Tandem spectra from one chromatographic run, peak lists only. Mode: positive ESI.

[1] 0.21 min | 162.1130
(55.935,32) (56.943,226) (57.943,191) (61.040,117) (62.037,23) (62.044,39) (72.938,420) (73.938,304) (89.964,76) (90.948,91) (90.965,48) (91.949,75) (105.034,688) (114.959,25) (115.943,44) (115.960,46) (116.050,79) (116.944,66) (116.974,108) (117.976,153) (132.970,462) (133.971,1000) (134.060,97) (134.954,23) (144.045,100) (150.980,43) (151.981,105)

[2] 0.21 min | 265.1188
(55.935,27) (72.938,148) (89.964,311) (90.948,36) (91.054,21) (114.959,90) (130.050,29) (131.985,122) (132.970,1000) (149.996,69) (150.980,126) (157.965,28) (174.991,27) (179.880,34) (180.888,88) (190.872,41) (197.891,70) (208.883,281) (226.893,151)

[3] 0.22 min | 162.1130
(56.943,54) (57.944,37) (61.040,57) (72.938,135) (73.938,80) (74.061,29) (89.964,28) (90.948,35) (90.965,23) (91.949,23) (105.034,1000) (105.959,41) (106.959,29) (113.964,22) (114.957,50) (115.965,29) (116.050,298) (116.071,29) (116.974,99) (117.975,97) (121.019,33) (132.970,312) (133.971,595) (134.060,89) (135.986,22) (139.029,160) (144.045,320) (148.965,24) (149.965,45) (150.981,44) (151.981,117) (162.113,28)

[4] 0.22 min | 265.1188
(72.938,103) (81.071,24) (84.045,22) (84.960,31) (89.964,252) (98.987,28) (114.959,71) (130.050,37) (131.985,118) (132.970,1000) (144.992,44) (149.996,91) (150.980,157) (157.965,23) (163.003,24) (174.991,167) (180.888,21) (193.002,130) (197.890,25) (204.954,84) (208.882,77) (222.965,58) (226.893,59)

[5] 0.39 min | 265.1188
(56.966,71) (57.034,29) (61.040,43) (66.911,30) (78.998,34) (84.045,39) (84.960,1000) (91.054,33) (98.976,377) (98.987,527) (101.987,94) (102.971,91) (110.976,217) (116.986,75) (116.997,181) (121.019,208) (122.072,74) (128.986,122) (130.050,39) (132.970,54) (135.008,60) (139.029,733) (144.992,975) (158.996,98) (163.003,894) (163.029,112) (170.996,176) (174.991,63) (175.029,29) (181.013,49) (186.018,51) (189.007,67) (193.004,723) (193.040,31) (205.025,461) (247.050,57)

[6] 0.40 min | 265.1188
(56.965,87) (61.040,29) (61.952,25) (67.055,45) (69.070,23) (79.055,35) (81.071,28) (82.065,25) (84.960,906) (95.086,27) (98.976,337) (98.987,570) (101.987,71) (102.971,83) (110.976,196) (116.986,58) (116.997,211) (121.019,172) (122.072,65) (128.986,105) (130.050,44) (132.970,57) (135.008,60) (139.029,1000) (144.992,977) (157.007,41) (158.996,70) (159.020,39) (163.003,888) (163.029,81) (170.996,128) (174.138,28) (193.004,761) (205.024,376)

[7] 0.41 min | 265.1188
(53.933,29) (56.966,65) (66.906,27) (84.045,52) (84.960,1000) (89.964,42) (91.055,33) (95.086,40) (98.976,313) (98.987,544) (101.987,51) (102.971,42) (110.976,133) (116.986,44) (116.998,212) (121.019,205) (122.072,46) (128.986,65) (130.050,59) (132.970,86) (135.008,39) (139.029,965) (144.992,961) (146.997,35) (158.997,77) (163.003,746) (163.029,65) (170.996,112) (174.992,43) (181.013,36) (189.008,46) (193.004,866) (205.024,377) (247.050,33)

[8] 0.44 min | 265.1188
(56.966,64) (81.071,40) (84.045,40) (84.960,663) (91.055,37) (93.070,32) (95.086,37) (98.976,138) (98.987,442) (101.987,103) (102.851,30) (102.971,60) (103.009,34) (110.976,48) (116.997,187) (121.019,179) (122.071,35) (123.079,35) (128.986,35) (130.050,41) (132.969,90) (135.008,75) (139.029,1000) (144.992,845) (147.166,37) (155.876,33) (158.996,52) (159.020,39) (163.003,716) (163.029,70) (170.996,73) (174.992,37) (189.008,31) (193.004,946) (205.024,368) (247.051,33)

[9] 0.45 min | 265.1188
(56.965,45) (69.959,31) (81.071,48) (84.960,680) (89.964,31) (91.054,36) (97.008,28) (98.976,131) (98.987,415) (101.987,39) (102.971,33) (110.976,39) (116.998,93) (121.019,206) (122.072,57) (130.050,43) (132.970,127) (136.017,32) (139.029,1000) (144.992,621) (153.045,36) (158.997,43) (163.003,523) (163.029,92) (170.996,42) (175.029,45) (193.003,851) (205.024,278) (234.980,32)

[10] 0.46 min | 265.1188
(61.040,37) (67.055,41) (84.045,48) (84.960,574) (95.086,56) (98.976,135) (98.987,355) (101.987,59) (102.971,53) (110.976,62) (116.998,138) (121.019,207) (122.071,40) (130.050,77) (132.970,129) (139.029,1000) (144.992,604) (147.080,39) (163.003,511) (170.995,45) (174.991,50) (175.030,47) (193.004,925) (205.024,240) (223.058,43) (259.163,38)

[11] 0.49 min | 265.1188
(60.987,33) (84.045,40) (84.960,414) (89.964,38) (91.055,48) (98.976,51) (98.987,272) (116.997,133) (121.019,271) (123.080,47) (125.953,36) (130.050,102) (132.970,159) (139.029,1000) (144.992,507) (163.003,444) (163.028,40) (168.795,37) (193.004,931) (205.024,201)

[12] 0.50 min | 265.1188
(55.031,28) (67.055,56) (81.070,38) (84.045,47) (84.960,326) (91.055,40) (95.050,35) (95.086,34) (98.976,37) (98.987,208) (102.971,34) (103.008,46) (116.998,70) (121.019,182) (121.065,39) (130.050,105) (132.970,96) (139.030,1000) (144.992,409) (153.127,31) (163.003,365) (193.004,877) (205.024,198)

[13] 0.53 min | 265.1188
(56.966,58) (65.899,38) (81.071,40) (84.045,47) (84.960,360) (93.070,46) (98.987,196) (103.009,46) (107.086,48) (116.050,32) (116.997,88) (121.019,195) (130.050,132) (132.969,193) (139.029,1000) (144.992,412) (163.003,351) (193.004,946) (205.025,144) (247.169,39) (265.120,46)

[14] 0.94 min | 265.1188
(50.926,58) (72.937,126) (79.093,45) (84.960,150) (89.964,245) (91.055,68) (98.987,133) (114.959,90) (121.019,84) (130.050,132) (131.986,120) (132.970,1000) (139.029,422) (144.992,217) (147.080,67) (149.996,67) (150.980,182) (163.002,204) (169.894,48) (174.991,222) (193.003,428) (204.955,74) (205.024,97) (222.963,51) (259.002,53)

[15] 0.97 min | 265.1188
(55.055,65) (69.070,42) (81.070,47) (84.045,49) (84.960,214) (85.909,40) (89.964,243) (98.987,144) (114.959,74) (121.019,51) (130.050,156) (131.985,99) (132.969,1000) (139.030,352) (144.992,213) (149.096,41) (149.996,112) (150.980,187) (163.003,176) (174.991,185) (175.975,52) (193.003,420) (204.954,54) (205.024,71)

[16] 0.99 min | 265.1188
(65.992,38) (66.900,39) (72.938,52) (84.960,166) (89.964,277) (95.085,48) (98.987,80) (114.959,46) (121.019,59) (130.050,76) (131.986,83) (132.970,1000) (139.029,179) (144.992,192) (147.076,47) (148.111,53) (149.996,81) (150.980,215) (163.003,149) (174.991,168) (175.976,39) (193.004,325) (204.954,107) (205.024,80) (222.964,71) (230.909,40)

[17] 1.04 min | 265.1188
(57.071,49) (61.040,47) (65.954,37) (72.938,83) (81.070,49) (84.960,207) (89.964,216) (91.055,74) (98.987,154) (111.045,44) (114.959,58) (116.998,70) (130.050,94) (131.986,112) (132.970,1000) (139.029,259) (144.992,233) (149.996,94) (150.980,159) (163.003,189) (174.991,219) (193.003,287) (204.954,75) (205.025,69) (219.114,45) (247.168,41)

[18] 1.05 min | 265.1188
(71.049,40) (72.938,58) (84.960,166) (89.964,218) (91.055,81) (95.086,49) (98.987,117) (103.070,39) (114.959,82) (121.019,58) (123.117,41) (131.986,118) (132.969,1000) (139.030,228) (144.992,139) (149.996,124) (150.980,182) (163.003,172) (174.991,130) (193.004,318) (204.954,68) (205.024,84) (222.965,74)

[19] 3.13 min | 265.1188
(57.071,284) (67.055,273) (84.045,399) (84.960,573) (85.065,320) (91.054,446) (93.070,442) (95.086,361) (98.987,351) (99.044,448) (105.070,485) (109.065,294) (119.086,326) (121.101,256) (123.081,292) (130.050,1000) (144.992,707) (163.003,362) (191.071,320) (247.131,450)

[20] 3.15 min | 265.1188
(61.040,331) (81.070,684) (85.065,727) (91.055,769) (93.070,346) (95.050,478) (98.987,373) (99.044,785) (105.070,373) (107.086,337) (109.065,416) (119.086,393) (121.102,296) (130.050,1000) (135.082,317) (139.029,330) (144.992,643) (163.002,513) (163.111,402) (187.112,417) (205.024,375) (221.115,347) (262.249,335)

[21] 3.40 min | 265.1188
(67.055,449) (81.071,549) (84.045,672) (91.055,657) (93.070,397) (95.086,362) (97.065,306) (98.987,412) (109.065,410) (119.086,282) (130.050,1000) (132.968,305) (145.101,306) (236.218,348) (247.132,359)

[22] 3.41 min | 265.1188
(57.065,270) (79.055,551) (81.071,534) (84.045,702) (84.960,583) (91.055,518) (93.071,361) (95.049,353) (95.086,371) (105.071,377) (107.086,374) (109.101,428) (119.086,327) (123.081,299) (130.050,1000) (144.992,622) (149.095,372) (161.096,340) (163.002,378) (190.836,311)

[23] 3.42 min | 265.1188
(57.071,299) (67.055,285) (81.071,425) (84.045,598) (84.960,542) (85.065,272) (91.055,463) (93.070,377) (95.086,470) (99.045,408) (123.081,292) (130.050,1000) (135.081,411)

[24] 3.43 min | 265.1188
(67.055,341) (81.070,341) (84.045,739) (84.960,437) (91.055,499) (95.050,276) (95.086,322) (105.070,380) (106.044,272) (119.086,389) (130.050,1000) (135.080,426) (144.993,310) (159.117,266) (163.112,364) (165.092,275) (205.122,460) (215.164,296) (247.170,433)

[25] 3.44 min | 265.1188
(69.034,415) (71.924,337) (84.045,764) (84.960,548) (85.065,413) (91.055,575) (93.070,474) (95.049,437) (99.044,384) (121.100,534) (130.050,1000) (142.062,364) (144.992,419) (175.882,345) (176.923,385) (178.077,336) (192.902,381) (207.101,609) (250.229,361) (250.785,381) (259.068,378)

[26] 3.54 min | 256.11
(55.019,22) (57.071,142) (69.071,115) (69.969,21) (70.066,40) (83.086,25) (85.030,26) (85.897,24) (93.070,24) (114.072,1000) (193.205,31) (240.104,29)

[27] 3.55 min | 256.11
(57.071,119) (69.070,94) (70.066,40) (83.086,33) (113.076,28) (114.072,1000) (200.079,21)

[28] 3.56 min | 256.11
(57.071,153) (69.071,109) (70.066,29) (83.086,22) (114.072,1000)

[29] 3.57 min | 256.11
(57.071,132) (69.070,104) (114.072,1000) (125.132,26)

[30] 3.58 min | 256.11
(57.071,140) (69.070,142) (114.072,1000) (124.150,35) (174.906,37) (233.274,31)

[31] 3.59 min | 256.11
(57.071,152) (69.071,133) (114.072,1000) (121.023,49) (189.168,47)

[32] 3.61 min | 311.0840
(67.055,740) (81.071,649) (83.049,428) (93.070,653) (95.086,736) (97.065,441) (101.137,387) (107.086,503) (123.081,447) (123.117,491) (125.060,1000) (133.101,588) (165.091,509) (209.117,564) (275.201,813)

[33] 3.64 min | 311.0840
(61.040,346) (69.071,354) (81.070,1000) (85.065,310) (91.055,429) (95.049,303) (99.045,359) (107.086,570) (108.045,375) (123.117,403) (125.060,553) (133.101,282) (137.060,605) (149.059,340) (264.817,299) (293.174,344) (311.084,309)

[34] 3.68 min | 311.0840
(69.071,786) (91.054,755) (95.086,689) (97.065,692) (107.086,1000) (109.065,688) (119.085,676) (123.117,748) (137.059,612) (240.803,538) (292.252,497) (293.210,585)

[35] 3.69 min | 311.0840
(58.066,387) (67.055,641) (71.049,404) (79.055,350) (81.070,1000) (107.050,374) (107.086,773) (108.045,328) (119.085,457) (121.101,416) (123.117,394) (125.060,383) (213.164,293) (311.084,427)

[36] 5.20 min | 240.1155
(57.071,1000) (67.995,574) (71.086,791) (81.070,691) (83.086,638) (85.943,522) (95.086,883) (101.874,497) (109.101,633) (209.045,516) (229.001,616) (236.059,519)

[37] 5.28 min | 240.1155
(55.055,275) (57.071,1000) (71.086,389) (81.070,513) (95.086,632) (105.033,346) (109.101,356) (109.878,295) (109.910,267) (183.173,309)

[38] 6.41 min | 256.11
(57.071,486) (60.082,1000) (99.997,386) (200.079,357) (207.135,332) (253.766,457)

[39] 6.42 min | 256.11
(60.081,1000) (64.085,372) (66.904,359) (66.964,340) (106.959,313) (152.864,374) (200.078,388)

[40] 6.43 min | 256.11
(56.018,325) (57.071,638) (60.081,1000)

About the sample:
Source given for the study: chemicals
Acquired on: Q Exactive Plus
Preparation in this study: 10 uM phenylacetylglutamine spotted on metal, wiped with cotton swab after 45 min, extracted by centrifugation, dried, resuspended in 50% methanol with sulphadimethoxine; Q Exactive Plus LC-MS, positive mode.
Run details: dose: 10 uM; treatment: wipe 5 sec, two swabs; material: phenylacetylglutamine swabbed from metal surface
Title: swab-project-revision-data-11-22-2021-add-description
Keywords: mass spectrometry, Phenylacetylglutamine
MassIVE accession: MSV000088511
